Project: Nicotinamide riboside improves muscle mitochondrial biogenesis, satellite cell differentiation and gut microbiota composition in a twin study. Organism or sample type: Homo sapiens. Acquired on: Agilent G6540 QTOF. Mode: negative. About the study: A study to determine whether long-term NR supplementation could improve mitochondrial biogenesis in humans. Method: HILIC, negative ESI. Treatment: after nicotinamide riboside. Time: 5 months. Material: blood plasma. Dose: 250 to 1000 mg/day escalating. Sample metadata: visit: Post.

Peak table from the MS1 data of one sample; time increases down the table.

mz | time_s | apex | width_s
466.998 | 436 | 9.4e2 | 7
526.994 | 436 | 9.2e2 | 5
601.006 | 436 | 8.8e2 | 6
294.984 | 437 | 8.8e2 | 4
518.990 | 437 | 8.5e2 | 6
508.991 | 437 | 8.4e2 | 20
416.998 | 438 | 1.0e3 | 11
456.997 | 438 | 9.4e2 | 15
430.996 | 438 | 8.4e2 | 21
259.001 | 438 | 9.1e2 | 29
390.998 | 438 | 9.1e2 | 18
432.996 | 438 | 8.4e2 | 14
439.000 | 439 | 8.9e2 | 22
581.000 | 439 | 8.2e2 | 8
468.997 | 439 | 9.8e2 | 17
619.013 | 439 | 8.3e2 | 7
119.036 | 440 | 1.0e3 | 6
474.995 | 440 | 9.3e2 | 52
625.001 | 440 | 8.5e2 | 8
500.996 | 441 | 1.0e3 | 48
226.989 | 441 | 8.4e2 | 13
448.995 | 441 | 8.7e2 | 12
396.994 | 442 | 1.0e3 | 15
488.991 | 442 | 9.2e2 | 4
675.006 | 442 | 8.3e2 | 7
318.991 | 442 | 1.0e3 | 9
442.993 | 442 | 8.3e2 | 53
669.000 | 442 | 8.1e2 | 20
268.986 | 443 | 1.1e3 | 15
497.003 | 443 | 8.2e2 | 7
422.999 | 444 | 9.5e2 | 29
392.990 | 444 | 8.8e2 | 10
508.994 | 444 | 8.7e2 | 14
350.992 | 444 | 1.0e3 | 31
226.995 | 444 | 8.9e2 | 21
250.997 | 444 | 8.8e2 | 16
386.989 | 444 | 8.5e2 | 16
400.994 | 444 | 8.2e2 | 12
218.989 | 445 | 1.1e3 | 10
627.007 | 446 | 9.0e2 | 4
430.994 | 446 | 8.8e2 | 9
418.999 | 446 | 8.7e2 | 5
440.996 | 446 | 1.1e3 | 66
434.994 | 446 | 8.9e2 | 13
484.990 | 446 | 8.5e2 | 7
470.995 | 446 | 8.5e2 | 15
314.990 | 447 | 9.6e2 | 48
450.997 | 447 | 8.4e2 | 13
321.001 | 447 | 8.4e2 | 7
504.996 | 448 | 8.6e2 | 9
523.000 | 449 | 1.0e3 | 9
334.994 | 449 | 9.1e2 | 7
560.999 | 449 | 9.2e2 | 21
665.003 | 449 | 8.9e2 | 29
338.990 | 450 | 1.1e3 | 8
420.999 | 450 | 8.9e2 | 13
498.995 | 450 | 8.5e2 | 6
548.992 | 450 | 8.3e2 | 5
506.994 | 450 | 9.4e2 | 7
435.003 | 450 | 9.0e2 | 6
306.995 | 450 | 8.9e2 | 11
534.997 | 450 | 8.7e2 | 21
354.991 | 451 | 8.6e2 | 18
564.999 | 451 | 8.6e2 | 20
609.008 | 452 | 8.3e2 | 8
368.995 | 452 | 8.6e2 | 18
246.960 | 453 | 1.0e3 | 4
332.997 | 453 | 8.8e2 | 35
404.997 | 454 | 8.2e2 | 14
113.989 | 455 | 8.8e2 | 10
134.865 | 455 | 1.0e3 | 9
396.995 | 455 | 8.7e2 | 10
416.999 | 455 | 8.4e2 | 4
160.842 | 456 | 1.2e3 | 4
382.997 | 457 | 9.3e2 | 11
420.990 | 457 | 8.4e2 | 14
472.995 | 457 | 8.3e2 | 16
726.999 | 457 | 8.3e2 | 17
454.999 | 457 | 1.1e3 | 30
438.989 | 457 | 9.5e2 | 13
294.985 | 458 | 1.1e3 | 36
571.000 | 458 | 8.5e2 | 7
456.993 | 458 | 1.1e3 | 21
436.994 | 458 | 8.2e2 | 8
390.997 | 459 | 1.1e3 | 6
308.998 | 459 | 1.1e3 | 50
414.999 | 459 | 9.8e2 | 9
524.992 | 459 | 8.2e2 | 6
296.996 | 460 | 8.9e2 | 23
370.996 | 460 | 8.8e2 | 7
490.991 | 460 | 8.2e2 | 18
318.986 | 460 | 1.1e3 | 37
695.001 | 460 | 1.0e3 | 4
458.991 | 460 | 8.7e2 | 7
338.996 | 460 | 8.4e2 | 20
388.994 | 460 | 8.2e2 | 15
344.990 | 461 | 1.1e3 | 17
356.996 | 461 | 9.9e2 | 13
506.995 | 461 | 8.7e2 | 28
326.991 | 462 | 1.0e3 | 62
490.999 | 462 | 8.3e2 | 4
300.991 | 463 | 1.0e3 | 9
274.989 | 463 | 8.2e2 | 7
306.998 | 463 | 1.0e3 | 12
405.000 | 463 | 8.3e2 | 9
368.987 | 464 | 1.1e3 | 15
536.997 | 464 | 1.0e3 | 28
300.995 | 464 | 1.1e3 | 32
540.996 | 464 | 8.9e2 | 42
400.990 | 464 | 8.5e2 | 13
452.995 | 466 | 1.0e3 | 35
520.999 | 466 | 8.9e2 | 12
479.000 | 466 | 8.5e2 | 19
226.994 | 466 | 1.1e3 | 8
516.995 | 466 | 9.7e2 | 31
316.989 | 466 | 8.4e2 | 9
548.994 | 466 | 8.3e2 | 10
432.993 | 467 | 9.9e2 | 22
341.001 | 467 | 9.1e2 | 16
566.996 | 467 | 8.8e2 | 10
358.999 | 468 | 1.0e3 | 6
268.989 | 468 | 9.9e2 | 18
458.992 | 469 | 1.0e3 | 16
598.998 | 469 | 9.0e2 | 15
544.999 | 469 | 8.7e2 | 8
587.000 | 469 | 9.0e2 | 39
710.993 | 471 | 9.9e2 | 5
450.992 | 471 | 8.8e2 | 10
438.999 | 471 | 8.6e2 | 13
358.995 | 472 | 1.2e3 | 67
302.990 | 472 | 1.0e3 | 9
346.997 | 472 | 8.2e2 | 4
414.998 | 472 | 9.9e2 | 7
400.991 | 472 | 8.6e2 | 7
356.992 | 473 | 1.1e3 | 18
244.988 | 473 | 9.8e2 | 12
336.993 | 473 | 8.3e2 | 13
482.992 | 474 | 9.6e2 | 18
424.993 | 474 | 8.6e2 | 12
470.988 | 474 | 8.5e2 | 6
500.992 | 474 | 8.3e2 | 7
388.989 | 474 | 8.1e2 | 6
338.993 | 475 | 1.0e3 | 19
474.996 | 476 | 8.4e2 | 21
651.000 | 476 | 8.3e2 | 7
603.001 | 477 | 1.0e3 | 10
418.993 | 477 | 9.3e2 | 12
499.001 | 477 | 9.0e2 | 6
608.998 | 477 | 8.8e2 | 66
546.994 | 478 | 9.2e2 | 10
637.002 | 479 | 1.2e3 | 17
408.993 | 479 | 9.9e2 | 36
244.987 | 479 | 9.8e2 | 24
544.991 | 479 | 9.7e2 | 8
567.002 | 479 | 9.5e2 | 20
755.002 | 479 | 8.8e2 | 15
554.997 | 479 | 9.0e2 | 29
450.997 | 479 | 8.9e2 | 7
523.001 | 479 | 8.6e2 | 8
228.992 | 479 | 8.2e2 | 21
456.996 | 479 | 8.2e2 | 21
390.998 | 480 | 9.9e2 | 43
492.998 | 480 | 9.0e2 | 10
268.989 | 480 | 9.0e2 | 9
226.996 | 480 | 8.9e2 | 6
391.001 | 480 | 8.8e2 | 4
382.999 | 480 | 8.5e2 | 9
440.996 | 481 | 1.1e3 | 40
504.998 | 481 | 9.4e2 | 9
508.995 | 481 | 8.8e2 | 9
468.993 | 483 | 1.1e3 | 22
488.994 | 483 | 1.0e3 | 29
476.994 | 483 | 8.7e2 | 21
480.997 | 483 | 8.4e2 | 24
394.991 | 484 | 9.1e2 | 13
368.990 | 484 | 8.6e2 | 10
513.001 | 484 | 8.2e2 | 11
318.987 | 485 | 8.8e2 | 4
344.996 | 488 | 8.9e2 | 4
372.902 | 489 | 8.9e2 | 7
334.991 | 489 | 8.3e2 | 5
525.000 | 491 | 9.1e2 | 5
160.842 | 493 | 8.7e2 | 15
344.984 | 495 | 9.5e2 | 12
526.995 | 495 | 8.5e2 | 6
422.994 | 496 | 8.5e2 | 4
374.989 | 496 | 1.2e3 | 10
368.990 | 496 | 1.1e3 | 22
294.984 | 496 | 8.5e2 | 6
372.996 | 496 | 8.4e2 | 9
605.006 | 496 | 8.2e2 | 9
514.998 | 497 | 8.9e2 | 20
134.865 | 499 | 1.2e3 | 2
276.994 | 499 | 1.0e3 | 11
440.995 | 499 | 9.5e2 | 12
471.003 | 499 | 9.2e2 | 12
500.999 | 499 | 8.2e2 | 9
228.990 | 500 | 8.4e2 | 5
318.988 | 501 | 8.9e2 | 15
713.002 | 501 | 8.6e2 | 18
